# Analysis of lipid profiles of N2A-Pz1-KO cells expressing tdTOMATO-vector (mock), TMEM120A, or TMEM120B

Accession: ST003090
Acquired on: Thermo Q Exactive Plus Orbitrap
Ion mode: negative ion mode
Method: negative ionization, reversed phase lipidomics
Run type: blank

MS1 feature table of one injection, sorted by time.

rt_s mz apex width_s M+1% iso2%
994 279.2331 7.6e4 226 - -
994 595.9224 2.5e4 110 - -
994 315.1450 2.4e4 5 - -
995 239.0921 3.3e4 13 - -
995 239.2018 2.9e4 58 - -
995 278.1529 2.3e4 58 - -
995 213.0149 2.1e4 5 - -
995 279.1637 4.5e4 8 - -
995 321.2106 2.7e4 29 - -
995 298.2469 2.6e4 19 - -
995 411.3480 2.5e4 23 - -
995 425.9119 1.9e4 5 - -
996 263.9657 5.6e4 201 - -
996 303.1451 2.6e4 4 - -
996 257.1759 3.0e4 134 - -
996 466.3104 2.2e4 13 - -
997 301.1657 2.3e4 18 - -
997 269.1396 2.2e4 3 - -
997 234.1582 2.1e4 21 - -
997 306.9721 2.0e4 12 - -
997 273.1345 1.9e4 20 - -
997 203.0926 1.9e4 11 - -
998 229.1809 3.0e4 71 - -
998 213.0151 2.9e4 4 - -
998 626.8922 2.3e4 24 - -
998 271.8349 2.5e4 18 - -
998 283.1553 2.4e4 19 - -
998 350.0099 2.2e4 4 - -
998 343.2125 1.9e4 7 - -
999 273.0982 2.7e4 44 - -
999 233.0432 2.3e4 5 - -
999 523.3313 2.2e4 12 - -
999 432.0131 2.0e4 13 - -
999 402.9908 1.9e4 6 - -
999 773.8148 4.8e4 19 61 -
999 450.9338 2.3e4 15 - -
999 539.5043 2.2e4 5 - -
999 409.4052 2.0e4 4 - -
1000 321.9243 2.7e4 65 - -
1000 285.0832 2.7e4 31 - -
1000 257.1032 2.1e4 6 - -
1000 785.8144 2.9e4 21 - -
1000 242.9802 2.8e4 51 - -
1000 317.2505 2.5e4 25 - -
1000 569.0162 2.5e4 15 - -
1000 760.8023 2.0e4 5 - -
1001 253.1447 4.1e4 15 - -
1001 228.1605 3.8e4 82 - -
1001 212.9885 2.7e4 99 - -
1001 548.9131 2.4e4 11 - -
1001 239.0920 2.3e4 13 - -
1001 407.2835 2.3e4 3 - -
1001 788.9776 2.2e4 14 - -
1001 591.2891 1.9e4 7 - -
1001 255.3628 1.9e4 38 - -
1001 787.8304 6.3e4 18 61 27
1001 369.1273 5.2e4 30 - -
1001 388.0296 2.5e4 17 - -
1001 786.8179 2.4e4 9 - -
1001 613.0485 2.2e4 4 - -
1001 665.3550 2.0e4 8 - -
1002 429.0541 8.2e4 7 - -
1002 243.1795 5.8e4 241 - -
1002 283.1040 5.3e4 402 - -
1002 316.9076 4.5e4 119 - -
1002 400.2551 2.0e4 9 - -
1002 213.0149 2.0e4 6 - -
1002 239.0957 6.5e4 20 - -
1002 264.1606 3.1e4 26 - -
1002 491.8952 2.2e4 10 - -
1002 434.8651 2.1e4 60 - -
1003 383.3167 2.7e4 116 - -
1003 343.1762 2.2e4 75 - -
1003 219.1755 1.9e4 4 - -
1004 418.3256 3.2e4 50 - -
1004 261.1345 2.2e4 15 - -
1004 327.2541 2.1e4 4 - -
1004 771.7989 2.0e4 11 - -
1004 394.9759 1.9e4 12 - -
1005 314.0604 2.3e4 11 - -
1005 295.2278 2.0e4 5 - -
1005 285.2436 1.9e4 12 - -
1005 417.2106 5.4e4 84 - -
1005 552.9071 3.4e4 5 - -
1005 500.9669 2.0e4 4 - -
1005 201.0338 1.9e4 4 - -
1006 327.1910 2.4e4 4 - -
1006 399.8705 2.3e4 10 - -
1006 489.8722 2.1e4 19 - -
1006 236.9468 2.0e4 24 - -
1006 269.1395 1.9e4 6 - -
1006 489.9874 2.3e4 8 - -
1006 249.1498 2.2e4 19 - -
1007 231.1239 2.2e4 6 - -
1007 801.8453 2.1e4 10 - -
1007 285.9997 4.0e4 79 - -
1007 213.0152 2.6e4 3 - -
1007 375.9850 2.1e4 12 - -
1007 420.9404 2.1e4 16 - -
1007 223.9847 2.0e4 12 - -
1008 211.1341 5.5e4 175 - -
1008 344.8862 3.6e4 151 - -
1008 529.2593 2.1e4 7 - -
1008 309.2799 2.1e4 24 - -
1008 213.0769 3.1e4 40 - -
1008 426.8893 2.4e4 47 - -
1008 569.0163 2.3e4 4 - -
1008 201.9970 2.2e4 5 - -
1008 464.0152 1.9e4 10 - -
1008 320.9970 1.9e4 9 - -
1009 394.1751 2.6e4 48 - -
1009 315.1813 2.2e4 6 - -
1009 279.0187 1.9e4 8 - -
1009 233.0432 2.4e4 26 - -
1009 613.0484 1.9e4 20 - -
1010 379.2523 2.4e4 12 - -
1010 261.1344 2.2e4 21 - -
1010 328.9786 2.0e4 5 - -
1010 708.8962 2.0e4 6 - -
1010 223.0283 1.9e4 5 - -
1010 453.3949 2.0e4 13 - -
1011 229.1082 2.7e4 35 - -
1011 407.0070 2.6e4 21 - -
1011 1054.8909 2.0e4 10 - -
1012 253.1447 3.5e4 13 - -
1012 425.9119 2.4e4 9 - -
1012 536.9935 2.2e4 4 - -
1012 283.1553 2.0e4 5 - -
1012 213.0151 2.7e4 6 - -
1012 235.0405 2.4e4 32 - -
1012 315.1449 2.0e4 9 - -
1013 239.1290 7.8e4 3 - -
1013 233.1032 5.3e4 169 - -
1013 1053.8878 2.8e4 15 - -
1013 655.9430 2.2e4 21 - -
1013 482.2975 2.8e4 52 - -
1013 225.1861 2.2e4 19 - -
1014 626.8922 2.2e4 8 - -
1014 313.0612 2.2e4 13 - -
1014 273.0981 2.0e4 11 - -
1014 259.0643 2.0e4 8 - -
1014 234.1582 2.0e4 17 - -
1015 327.2541 2.6e4 9 - -
1015 214.1450 2.4e4 45 - -
1015 257.1395 2.1e4 17 - -
1015 301.1657 2.0e4 27 - -
1015 371.9053 2.0e4 23 - -
1015 255.1032 2.0e4 48 - -
1015 346.8833 2.5e4 84 - -
1015 343.9976 2.0e4 16 - -
1015 301.0096 1.9e4 3 - -
1016 450.9339 2.6e4 8 - -
1017 468.2473 7.4e4 238 - -
1017 429.9690 2.9e4 19 - -
1017 426.8892 2.5e4 4 - -
1017 387.0039 2.3e4 37 - -
1017 248.0802 2.0e4 10 - -
1017 290.0293 2.5e4 23 - -
1017 303.1449 2.0e4 21 - -
1018 239.0957 6.2e4 17 - -
1018 241.9868 2.4e4 44 - -
1018 273.1346 2.1e4 4 - -
1018 329.1970 2.0e4 11 - -
1018 227.1654 3.9e4 9 - -
1018 227.1290 2.9e4 38 - -
1018 464.0153 2.2e4 7 - -
1019 344.1276 2.6e4 16 - -
1019 350.0099 2.4e4 20 - -
1019 258.9312 2.2e4 13 - -
1019 489.8981 1.9e4 11 - -
1019 285.9503 2.2e4 3 - -
1019 548.9131 2.1e4 21 - -
1020 349.8578 2.7e4 73 - -
1020 317.2504 2.1e4 23 - -
1020 464.8505 2.0e4 9 - -
1020 453.0197 1.9e4 23 - -
1020 323.0069 5.2e4 47 - -
1020 373.2748 3.0e4 47 - -
1020 320.9970 2.1e4 8 - -
1021 241.1811 4.0e4 80 - -
1021 375.9850 2.3e4 12 - -
1021 291.2097 2.1e4 11 - -
1021 243.1966 2.1e4 17 - -
1021 316.9211 2.0e4 6 - -
1022 815.8610 3.3e4 12 - -
1022 470.2184 2.7e4 39 - -
1022 201.9409 2.3e4 4 - -
1022 474.9783 2.1e4 4 - -
1022 255.3628 1.9e4 15 - -
1022 348.9659 2.4e4 34 - -
1022 489.8722 2.0e4 4 - -
1023 211.0645 4.2e4 31 - -
1023 253.1059 2.6e4 34 - -
1023 315.1813 2.3e4 9 - -
1023 265.9628 2.1e4 10 - -
1023 400.2552 2.0e4 9 - -
1023 744.9545 1.9e4 6 - -
1024 374.8798 2.1e4 8 - -
1024 487.9275 2.0e4 5 - -
1024 273.0981 2.6e4 15 - -
